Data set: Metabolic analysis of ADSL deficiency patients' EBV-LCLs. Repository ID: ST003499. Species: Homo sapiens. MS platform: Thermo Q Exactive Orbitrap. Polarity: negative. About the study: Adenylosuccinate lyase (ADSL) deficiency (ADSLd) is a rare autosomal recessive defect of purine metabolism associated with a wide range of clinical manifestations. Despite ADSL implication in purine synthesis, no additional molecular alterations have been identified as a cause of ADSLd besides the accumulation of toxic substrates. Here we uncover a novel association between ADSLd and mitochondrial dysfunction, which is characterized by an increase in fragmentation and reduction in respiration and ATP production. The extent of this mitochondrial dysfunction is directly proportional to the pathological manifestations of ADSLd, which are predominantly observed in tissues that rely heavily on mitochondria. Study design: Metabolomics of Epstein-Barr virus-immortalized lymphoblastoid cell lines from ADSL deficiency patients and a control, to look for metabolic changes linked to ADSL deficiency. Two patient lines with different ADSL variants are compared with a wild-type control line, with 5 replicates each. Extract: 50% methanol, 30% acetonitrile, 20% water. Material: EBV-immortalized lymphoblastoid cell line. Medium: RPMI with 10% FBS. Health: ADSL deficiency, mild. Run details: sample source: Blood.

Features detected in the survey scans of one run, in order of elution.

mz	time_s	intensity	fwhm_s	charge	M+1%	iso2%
115.040	787	4.5e5	10	-	-	-
73.030	787	4.3e5	22	-	-	-
527.974	787	1.0e5	27	-	-	-
177.040	787	8.2e4	42	-	-	-
245.067	787	5.7e4	10	-	-	-
157.014	787	5.3e4	29	-	-	-
374.952	787	4.9e4	32	-	-	-
371.539	789	5.3e5	10	2	33	-
88.988	789	1.8e5	58	-	-	-
744.086	789	1.8e5	10	1	30	-
588.076	789	1.6e5	11	1	23	-
330.862	789	6.3e4	37	-	-	-
254.882	790	2.5e5	43	-	-	-
125.900	790	1.4e5	23	-	-	-
229.072	790	6.9e4	80	-	-	-
123.009	790	4.8e4	94	-	-	-
78.919	791	2.8e5	29	-	-	-
159.066	791	1.3e5	314	-	-	-
94.993	791	1.3e5	34	-	-	-
205.035	791	7.9e4	47	-	-	-
293.534	791	7.1e4	8	-	-	-
543.936	791	5.5e4	27	-	-	-
275.089	791	5.2e4	6	-	-	-
111.009	792	4.9e5	5	-	-	-
402.011	792	2.6e5	19	-	-	-
215.056	792	1.0e5	86	-	-	-
194.937	792	9.4e4	13	-	-	-
219.184	792	8.0e4	37	-	-	-
332.860	792	8.0e4	32	-	-	-
188.093	792	7.2e4	128	-	-	-
252.884	794	2.3e5	50	-	-	-
98.956	794	1.1e5	13	-	-	-
120.046	794	5.7e4	10	-	-	-
269.212	794	5.2e4	46	-	-	-
115.040	795	4.5e5	13	-	-	-
87.009	795	3.1e5	13	-	-	-
189.040	795	1.1e5	61	-	-	-
216.919	795	9.6e4	13	-	-	-
238.901	795	6.9e4	11	-	-	-
261.073	796	2.7e5	9	-	-	-
